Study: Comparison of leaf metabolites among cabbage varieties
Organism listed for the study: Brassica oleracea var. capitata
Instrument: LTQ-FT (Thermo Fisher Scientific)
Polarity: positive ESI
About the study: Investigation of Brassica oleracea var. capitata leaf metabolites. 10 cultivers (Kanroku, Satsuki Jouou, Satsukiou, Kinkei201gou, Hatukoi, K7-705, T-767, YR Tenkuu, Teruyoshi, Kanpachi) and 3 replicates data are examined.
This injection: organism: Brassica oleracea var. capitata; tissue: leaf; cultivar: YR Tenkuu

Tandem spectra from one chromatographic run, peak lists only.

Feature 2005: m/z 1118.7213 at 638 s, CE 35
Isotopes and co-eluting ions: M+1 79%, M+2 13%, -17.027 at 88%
m/e, intensity (%)
393.5848, 88
1090.6244, 100

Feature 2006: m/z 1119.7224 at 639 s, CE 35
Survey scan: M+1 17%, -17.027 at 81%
m/e, intensity (%)
488.2847, 48
921.6084, 100

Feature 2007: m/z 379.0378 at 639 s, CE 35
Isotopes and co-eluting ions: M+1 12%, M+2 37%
m/e, intensity (%)
309.9583, 31
310.9674, 100

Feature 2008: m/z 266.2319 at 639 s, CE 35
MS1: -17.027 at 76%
m/e, intensity (%)
166.0436, 14
173.9757, 11
192.0217, 4
195.2338, 4
202.0478, 43
203.0431, 3
221.1613, 5
221.9578, 5
223.0777, 13
225.0439, 11
238.0412, 100
239.1873, 5
249.2156, 24
250.9979, 21

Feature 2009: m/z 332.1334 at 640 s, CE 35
m/e, intensity (%)
108.1110, 2
152.1027, 7
170.0778, 9
314.1371, 100

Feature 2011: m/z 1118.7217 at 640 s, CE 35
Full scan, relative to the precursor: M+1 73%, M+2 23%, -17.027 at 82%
m/e, intensity (%)
609.1838, 33
633.2036, 51
868.6045, 100
1060.6163, 52

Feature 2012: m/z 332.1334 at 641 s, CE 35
m/e, intensity (%)
152.1751, 6
170.1767, 9
314.1424, 100

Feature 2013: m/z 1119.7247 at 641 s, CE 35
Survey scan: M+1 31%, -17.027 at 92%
m/e, intensity (%)
1070.4386, 100
1086.9940, 96

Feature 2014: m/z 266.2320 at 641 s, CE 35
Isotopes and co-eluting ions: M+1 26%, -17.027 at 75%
m/e, intensity (%)
166.1579, 7
167.0918, 10
174.1170, 7
192.1175, 5
202.0594, 49
222.1069, 6
223.0300, 9
224.9757, 14
236.2829, 5
237.9225, 100
248.0360, 29
249.0900, 34
250.2296, 7
251.1173, 32

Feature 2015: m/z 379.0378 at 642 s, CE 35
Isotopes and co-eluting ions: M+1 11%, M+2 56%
m/e, intensity (%)
309.9699, 31
310.9592, 100

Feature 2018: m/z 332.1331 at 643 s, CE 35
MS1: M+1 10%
m/e, intensity (%)
152.1636, 6
170.1700, 8
314.2150, 100

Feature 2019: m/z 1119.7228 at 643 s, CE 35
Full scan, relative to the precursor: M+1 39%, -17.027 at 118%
m/e, intensity (%)
876.1160, 100

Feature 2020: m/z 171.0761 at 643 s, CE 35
m/e, intensity (%)
89.0895, 100
130.1228, 5
135.1679, 3
139.0478, 7
153.1364, 48
154.0635, 2

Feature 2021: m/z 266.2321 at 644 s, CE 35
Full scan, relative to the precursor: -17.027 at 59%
m/e, intensity (%)
166.1195, 9
192.2000, 7
196.0625, 3
202.0475, 47
203.0303, 3
219.9774, 7
222.9751, 6
224.9751, 18
237.9549, 100
242.8107, 5
248.0551, 37
249.0979, 81
250.1277, 6
251.1137, 13

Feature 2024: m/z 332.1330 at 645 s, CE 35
m/e, intensity (%)
108.0971, 2
152.1996, 7
170.0998, 8
314.1232, 100

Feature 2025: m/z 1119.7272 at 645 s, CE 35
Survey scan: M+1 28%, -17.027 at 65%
m/e, intensity (%)
488.5846, 100
994.6084, 54
1096.8378, 40

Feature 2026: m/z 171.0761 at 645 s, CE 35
m/e, intensity (%)
72.0770, 15
89.1180, 100
109.1428, 2
125.1182, 4
129.1060, 2
130.1653, 5
139.0927, 9
153.1701, 61
154.0906, 5

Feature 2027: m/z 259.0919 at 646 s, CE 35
m/e, intensity (%)
130.0860, 100

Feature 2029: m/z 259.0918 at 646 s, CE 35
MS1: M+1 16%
m/e, intensity (%)
130.0910, 100

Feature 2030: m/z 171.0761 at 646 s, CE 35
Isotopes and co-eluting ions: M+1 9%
m/e, intensity (%)
89.1155, 100
125.0397, 3
130.1277, 4
135.1101, 3
139.1095, 10
150.1083, 3
153.0615, 48
154.1219, 5

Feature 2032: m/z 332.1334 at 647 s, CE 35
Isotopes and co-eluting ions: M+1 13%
m/e, intensity (%)
108.1353, 3
152.1707, 8
170.1624, 8
314.1425, 100

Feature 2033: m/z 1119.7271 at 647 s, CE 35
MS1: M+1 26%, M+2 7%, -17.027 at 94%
m/e, intensity (%)
712.5718, 84
1101.8494, 100

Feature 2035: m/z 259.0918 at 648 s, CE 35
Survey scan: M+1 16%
m/e, intensity (%)
130.0752, 100

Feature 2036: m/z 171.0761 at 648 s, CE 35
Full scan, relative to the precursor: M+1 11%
m/e, intensity (%)
113.1264, 4
125.0528, 8
127.1605, 2
130.1280, 11
139.0832, 15
143.1674, 7
150.1539, 6
153.1535, 100
154.0700, 10

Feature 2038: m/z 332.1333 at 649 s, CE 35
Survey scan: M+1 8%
m/e, intensity (%)
136.1251, 2
152.1888, 6
170.0915, 8
314.1237, 100

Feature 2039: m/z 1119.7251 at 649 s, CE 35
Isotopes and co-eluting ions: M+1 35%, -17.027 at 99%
m/e, intensity (%)
1009.6742, 44
1091.6941, 100

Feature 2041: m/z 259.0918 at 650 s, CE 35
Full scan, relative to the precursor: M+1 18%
m/e, intensity (%)
84.1046, 100
131.0118, 3
185.0610, 3
203.0305, 2
217.8908, 11
241.0867, 3

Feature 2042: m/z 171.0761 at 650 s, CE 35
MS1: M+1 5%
m/e, intensity (%)
109.1054, 3
111.1067, 6
125.0467, 8
130.1270, 7
139.1852, 15
143.1605, 7
153.0817, 100
154.0542, 6

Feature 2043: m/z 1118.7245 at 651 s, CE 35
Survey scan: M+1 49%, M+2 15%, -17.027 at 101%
m/e, intensity (%)
1031.4519, 100

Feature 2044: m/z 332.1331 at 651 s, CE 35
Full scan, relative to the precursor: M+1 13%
m/e, intensity (%)
152.0848, 7
170.0784, 9
314.1379, 100

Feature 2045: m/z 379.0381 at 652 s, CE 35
m/e, intensity (%)
309.9684, 29
310.9606, 100

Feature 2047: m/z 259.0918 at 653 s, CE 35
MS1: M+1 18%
m/e, intensity (%)
130.1510, 100

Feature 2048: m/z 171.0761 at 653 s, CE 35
m/e, intensity (%)
113.1432, 3
125.0621, 11
129.1578, 7
130.0685, 9
135.0998, 14
136.1219, 2
139.0312, 14
143.1435, 11
150.1480, 4
153.1400, 100
154.1533, 18
156.8313, 2
159.0165, 3

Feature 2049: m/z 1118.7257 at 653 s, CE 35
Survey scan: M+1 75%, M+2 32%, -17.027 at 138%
m/e, intensity (%)
921.5536, 100

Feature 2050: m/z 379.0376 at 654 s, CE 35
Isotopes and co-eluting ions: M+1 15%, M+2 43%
m/e, intensity (%)
309.9336, 32
310.9400, 100

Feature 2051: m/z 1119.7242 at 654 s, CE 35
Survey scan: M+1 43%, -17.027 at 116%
m/e, intensity (%)
987.8784, 100

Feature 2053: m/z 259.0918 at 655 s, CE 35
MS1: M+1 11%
m/e, intensity (%)
130.0821, 100

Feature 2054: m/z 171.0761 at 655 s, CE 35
m/e, intensity (%)
72.1016, 12
89.1006, 100
109.1166, 3
130.1493, 6
139.1178, 4
143.1471, 6
153.0593, 44
154.0874, 5

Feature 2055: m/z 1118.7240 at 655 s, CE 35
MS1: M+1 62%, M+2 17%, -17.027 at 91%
m/e, intensity (%)
658.3890, 100

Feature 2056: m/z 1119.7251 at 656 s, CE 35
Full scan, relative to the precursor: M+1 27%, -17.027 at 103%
m/e, intensity (%)
663.8565, 81
811.1689, 40
818.5663, 100
1013.6943, 18

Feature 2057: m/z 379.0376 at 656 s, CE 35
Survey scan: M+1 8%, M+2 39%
m/e, intensity (%)
309.9918, 33
311.0605, 100

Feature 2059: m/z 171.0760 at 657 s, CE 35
m/e, intensity (%)
97.0259, 5
99.1293, 3
107.1123, 2
111.1100, 5
130.1064, 21
139.0765, 19
141.1194, 4
143.1455, 12
150.1140, 13
153.0967, 100
156.1407, 3
158.9034, 2

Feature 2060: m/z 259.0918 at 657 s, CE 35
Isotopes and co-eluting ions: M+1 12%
m/e, intensity (%)
130.0804, 100

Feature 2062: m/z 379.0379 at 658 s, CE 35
m/e, intensity (%)
309.9719, 31
310.9608, 100

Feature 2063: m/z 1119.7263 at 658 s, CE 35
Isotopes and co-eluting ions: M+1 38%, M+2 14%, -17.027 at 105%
m/e, intensity (%)
763.5989, 100

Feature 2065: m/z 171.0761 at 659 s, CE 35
m/e, intensity (%)
109.1416, 8
111.0521, 6
114.1294, 2
114.9937, 3
139.0041, 24
141.0729, 7
143.1028, 15
149.9842, 8
153.0990, 100
154.1024, 15
155.9103, 2

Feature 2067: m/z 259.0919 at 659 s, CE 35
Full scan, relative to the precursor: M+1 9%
m/e, intensity (%)
130.1064, 100

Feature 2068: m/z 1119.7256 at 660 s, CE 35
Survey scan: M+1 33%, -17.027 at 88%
m/e, intensity (%)
764.5878, 100
945.9246, 21
1091.6993, 49

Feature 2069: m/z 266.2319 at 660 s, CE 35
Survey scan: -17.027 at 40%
m/e, intensity (%)
192.1869, 10
193.1136, 6
202.0573, 73
203.1143, 6
222.0224, 7
223.0258, 11
225.0564, 21
238.0074, 100
239.0233, 6
242.9135, 9
247.9581, 21
249.0997, 44
250.0840, 8
251.1351, 25

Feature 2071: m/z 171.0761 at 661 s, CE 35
m/e, intensity (%)
97.1063, 6
107.1410, 6
125.1489, 12
127.0916, 3
130.1293, 17
135.1742, 14
139.0792, 20
143.0987, 12
153.0927, 100
154.1141, 23
158.8830, 3

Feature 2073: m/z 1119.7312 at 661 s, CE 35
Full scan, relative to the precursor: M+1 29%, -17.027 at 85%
m/e, intensity (%)
1033.3580, 100

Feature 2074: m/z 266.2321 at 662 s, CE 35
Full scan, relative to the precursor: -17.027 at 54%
m/e, intensity (%)
119.1579, 7
166.1923, 7
167.2087, 7
202.0468, 68
220.0170, 8
222.0607, 17
222.9993, 9
225.0469, 10
238.0104, 100
238.8969, 9
248.1115, 26
249.1850, 47
250.2770, 16
251.1221, 23

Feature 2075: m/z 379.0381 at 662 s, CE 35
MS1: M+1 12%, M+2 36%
m/e, intensity (%)
309.9716, 33
310.9625, 100

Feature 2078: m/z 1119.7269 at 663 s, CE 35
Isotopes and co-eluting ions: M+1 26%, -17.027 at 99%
m/e, intensity (%)
657.7394, 44
1087.0094, 100

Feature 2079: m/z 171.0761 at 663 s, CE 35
m/e, intensity (%)
72.0864, 43
109.1032, 4
111.1434, 9
113.1391, 5
125.1411, 8
127.1420, 3
130.0523, 14
135.1104, 13
139.0528, 19
143.1855, 10
150.0444, 11
150.8155, 7
153.0443, 100
154.1180, 20

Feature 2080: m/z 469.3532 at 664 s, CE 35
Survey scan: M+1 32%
m/e, intensity (%)
245.1777, 23
284.1509, 9
336.3355, 19
338.6882, 18
339.9176, 100
359.0337, 24
374.8581, 15
388.0222, 15
408.7610, 15
409.9330, 9
423.7655, 11
433.0895, 22
450.8275, 73
451.4570, 14

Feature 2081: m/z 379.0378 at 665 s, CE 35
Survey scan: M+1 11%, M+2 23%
m/e, intensity (%)
309.9907, 32
310.9665, 100

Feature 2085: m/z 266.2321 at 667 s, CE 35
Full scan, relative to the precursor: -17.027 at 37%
m/e, intensity (%)
136.0728, 10
137.0948, 7
166.1388, 14
167.1732, 8
192.0484, 14
202.0116, 66
220.1188, 16
222.1425, 9
225.0072, 15
237.9810, 100
248.1104, 37
249.0896, 27
250.1338, 10
251.1077, 27

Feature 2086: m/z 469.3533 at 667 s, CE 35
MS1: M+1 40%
m/e, intensity (%)
259.0289, 12
298.9746, 14
307.3375, 15
308.9843, 11
340.0920, 33
347.8854, 11
361.7944, 17
363.1129, 23
371.1806, 100
410.9416, 14
413.2600, 13
427.8584, 9
450.9615, 39
454.0531, 14

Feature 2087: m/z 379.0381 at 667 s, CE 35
m/e, intensity (%)
309.9307, 27
310.9418, 100

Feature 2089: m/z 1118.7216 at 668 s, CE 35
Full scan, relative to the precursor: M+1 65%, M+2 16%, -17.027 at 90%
m/e, intensity (%)
666.4613, 46
1087.2593, 100

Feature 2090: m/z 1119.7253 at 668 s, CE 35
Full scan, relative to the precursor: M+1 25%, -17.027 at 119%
m/e, intensity (%)
808.6573, 100

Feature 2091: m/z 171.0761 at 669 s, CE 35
m/e, intensity (%)
97.0677, 3
109.0836, 5
111.1315, 7
115.0584, 2
125.1444, 9
129.0915, 6
130.0834, 13
135.1538, 13
139.0556, 14
143.1481, 10
150.0778, 6
153.0478, 100
154.1085, 26
162.0971, 3

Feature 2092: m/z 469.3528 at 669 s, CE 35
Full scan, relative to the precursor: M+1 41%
m/e, intensity (%)
267.9511, 15
285.2629, 16
286.1954, 20
321.9509, 16
340.1766, 37
359.0593, 39
382.9796, 11
393.1093, 7
406.7223, 8
423.1382, 39
425.3254, 40
433.4125, 7
441.9762, 46
451.0236, 100

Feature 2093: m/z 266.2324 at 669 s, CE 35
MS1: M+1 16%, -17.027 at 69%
m/e, intensity (%)
166.0897, 9
167.1661, 10
174.2045, 6
202.0590, 62
203.0254, 5
222.0349, 8
223.1079, 5
225.1037, 6
236.0597, 6
238.0872, 100
239.1509, 7
248.0756, 8
249.0501, 22
250.9170, 24

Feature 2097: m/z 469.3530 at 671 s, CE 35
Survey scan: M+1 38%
m/e, intensity (%)
174.2142, 17
335.0777, 12
339.9073, 26
348.8835, 17
357.2469, 7
359.3691, 11
369.2832, 8
381.2305, 14
390.7367, 6
402.7196, 20
409.9960, 16
428.3464, 13
432.6520, 8
451.0880, 100

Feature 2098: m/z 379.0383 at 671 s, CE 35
m/e, intensity (%)
309.9501, 32
310.9352, 100

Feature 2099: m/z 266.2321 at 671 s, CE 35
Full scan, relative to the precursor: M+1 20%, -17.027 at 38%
m/e, intensity (%)
166.1561, 9
174.1870, 6
192.0217, 9
202.0690, 58
203.1640, 5
220.1267, 5
222.1110, 5
225.0703, 10
238.0611, 100
239.1097, 6
248.2816, 18
249.0837, 31
250.0992, 4
251.1559, 15

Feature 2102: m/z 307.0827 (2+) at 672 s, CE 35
m/e, intensity (%)
130.1754, 97
242.5958, 27
243.2235, 4
269.6664, 30
275.6024, 45
276.2180, 7
298.6766, 88
355.1068, 100
356.1340, 9
381.0698, 4
409.1562, 12
484.1152, 68
485.0673, 9
538.1341, 15

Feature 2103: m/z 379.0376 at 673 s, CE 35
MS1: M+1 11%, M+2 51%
m/e, intensity (%)
310.0111, 29
311.0001, 100

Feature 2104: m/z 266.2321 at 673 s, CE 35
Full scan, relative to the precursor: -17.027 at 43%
m/e, intensity (%)
136.0673, 7
167.1756, 10
202.0638, 69
203.1836, 5
220.0935, 4
221.9314, 4
223.0411, 5
225.0827, 7
236.1100, 6
238.1142, 100
239.0435, 10
248.2541, 25
249.0766, 43
250.7388, 24

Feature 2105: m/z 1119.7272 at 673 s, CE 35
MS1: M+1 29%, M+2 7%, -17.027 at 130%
m/e, intensity (%)
908.9302, 12
956.9050, 100
1023.6240, 51

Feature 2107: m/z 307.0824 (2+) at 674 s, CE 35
m/e, intensity (%)
130.1328, 87
242.7249, 41
269.6363, 36
275.6285, 59
276.3428, 4
298.5611, 83
299.2194, 12
355.0946, 100
356.1542, 5
381.0781, 8
409.1435, 15
484.0819, 58
485.1933, 7
538.0456, 10

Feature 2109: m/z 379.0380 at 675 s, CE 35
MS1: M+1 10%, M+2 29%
m/e, intensity (%)
310.0287, 32
311.0160, 100

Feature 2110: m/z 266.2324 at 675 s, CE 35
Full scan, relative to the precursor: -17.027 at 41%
m/e, intensity (%)
136.9720, 5
166.2128, 10
173.8972, 5
192.1003, 5
202.0120, 48
222.0944, 9
225.1033, 6
236.1025, 5
238.0097, 100
238.9647, 8
239.8942, 5
248.0843, 24
248.9877, 38
251.0564, 18

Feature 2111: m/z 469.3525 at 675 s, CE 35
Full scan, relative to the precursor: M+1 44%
m/e, intensity (%)
135.9887, 35
340.1861, 53
367.0046, 42
371.3257, 28
377.0431, 37
396.3763, 45
409.0579, 33
410.0748, 32
412.1377, 93
422.9959, 47
428.0383, 48
433.3218, 28
451.1029, 100
452.2223, 42

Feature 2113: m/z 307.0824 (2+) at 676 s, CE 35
m/e, intensity (%)
130.0655, 92
242.7090, 28
269.5462, 32
270.2125, 4
275.6493, 53
298.5547, 78
299.2073, 9
355.1117, 100
356.1989, 7
381.0384, 6
409.1277, 13
484.0317, 56
485.1743, 6
538.2156, 16

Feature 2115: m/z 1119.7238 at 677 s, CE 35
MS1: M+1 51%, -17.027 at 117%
m/e, intensity (%)
736.3728, 58
867.7010, 100

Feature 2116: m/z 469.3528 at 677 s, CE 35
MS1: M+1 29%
m/e, intensity (%)
152.0666, 19
251.2243, 39
271.2669, 28
302.2283, 19
308.9182, 17
339.8278, 64
370.9759, 16
376.0031, 21
379.8184, 29
407.4264, 38
422.9734, 16
425.2817, 32
427.4040, 77
450.9502, 100

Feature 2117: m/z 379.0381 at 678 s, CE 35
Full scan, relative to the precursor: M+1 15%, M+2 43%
m/e, intensity (%)
309.9773, 31
310.9787, 100

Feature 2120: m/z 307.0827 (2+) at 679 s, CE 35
m/e, intensity (%)
130.1025, 95
131.1325, 4
242.7189, 28
260.7617, 5
269.6034, 31
275.6727, 50
298.6776, 100
355.1139, 99
356.1039, 7
381.0572, 6
409.1419, 12
484.0569, 59
484.9947, 6
538.1562, 12

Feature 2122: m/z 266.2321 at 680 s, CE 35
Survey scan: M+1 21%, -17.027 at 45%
m/e, intensity (%)
166.1359, 13
167.2007, 7
192.2304, 7
194.9302, 6
201.9844, 64
219.9554, 6
221.8709, 9
225.0714, 8
238.0533, 100
239.1656, 15
248.1636, 34
249.0484, 24
251.0464, 21
257.2017, 8

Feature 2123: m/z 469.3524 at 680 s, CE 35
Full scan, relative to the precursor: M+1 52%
m/e, intensity (%)
257.2668, 33
284.9181, 45
315.1515, 44
340.1685, 28
350.1172, 34
354.9518, 56
366.7043, 31
371.1624, 32
379.0455, 81
432.7457, 24
442.0572, 53
450.9897, 100
453.2850, 25
457.9978, 52

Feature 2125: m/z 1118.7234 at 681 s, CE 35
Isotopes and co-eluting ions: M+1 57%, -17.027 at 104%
m/e, intensity (%)
1099.9802, 100

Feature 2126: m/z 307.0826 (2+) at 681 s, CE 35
m/e, intensity (%)
130.1257, 100
242.7135, 30
269.5848, 34
270.3060, 4
275.6901, 50
298.5474, 87
299.2348, 13
355.1294, 100
356.1855, 8
380.9861, 4
409.0990, 11
484.1354, 60
485.2426, 7
538.1215, 11

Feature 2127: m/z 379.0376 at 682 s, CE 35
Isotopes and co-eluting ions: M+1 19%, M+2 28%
m/e, intensity (%)
309.9941, 30
310.9596, 100

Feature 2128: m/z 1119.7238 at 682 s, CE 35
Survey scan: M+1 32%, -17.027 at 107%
m/e, intensity (%)
650.9930, 22
669.3524, 45
962.7528, 79
1091.5312, 100

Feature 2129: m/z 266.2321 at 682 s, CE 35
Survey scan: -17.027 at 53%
m/e, intensity (%)
166.0485, 12
174.0004, 5
175.1194, 8
193.1416, 9
202.0837, 75
202.9668, 4
220.1358, 8
222.0430, 10
222.8942, 4
224.9205, 7
236.1444, 6
237.9254, 100
250.9980, 42
257.1024, 6

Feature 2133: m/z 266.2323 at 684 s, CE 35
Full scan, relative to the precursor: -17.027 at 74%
m/e, intensity (%)
136.1482, 7
165.9987, 23
174.1273, 9
191.0466, 10
192.2071, 9
202.0976, 50
220.0144, 11
222.1386, 10
222.9559, 10
225.0414, 8
237.9258, 100
248.1826, 45
248.9950, 42
251.1276, 36

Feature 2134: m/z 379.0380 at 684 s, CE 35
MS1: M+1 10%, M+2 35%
m/e, intensity (%)
310.1077, 36
311.0475, 100

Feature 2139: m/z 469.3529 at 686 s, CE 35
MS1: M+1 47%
m/e, intensity (%)
235.0620, 60
251.1604, 21
318.2049, 18
333.2173, 64
334.6557, 21
340.0316, 45
347.0457, 26
357.0186, 32
370.0575, 22
378.7129, 25
395.1975, 77
433.3832, 100
451.2275, 19
451.8753, 26
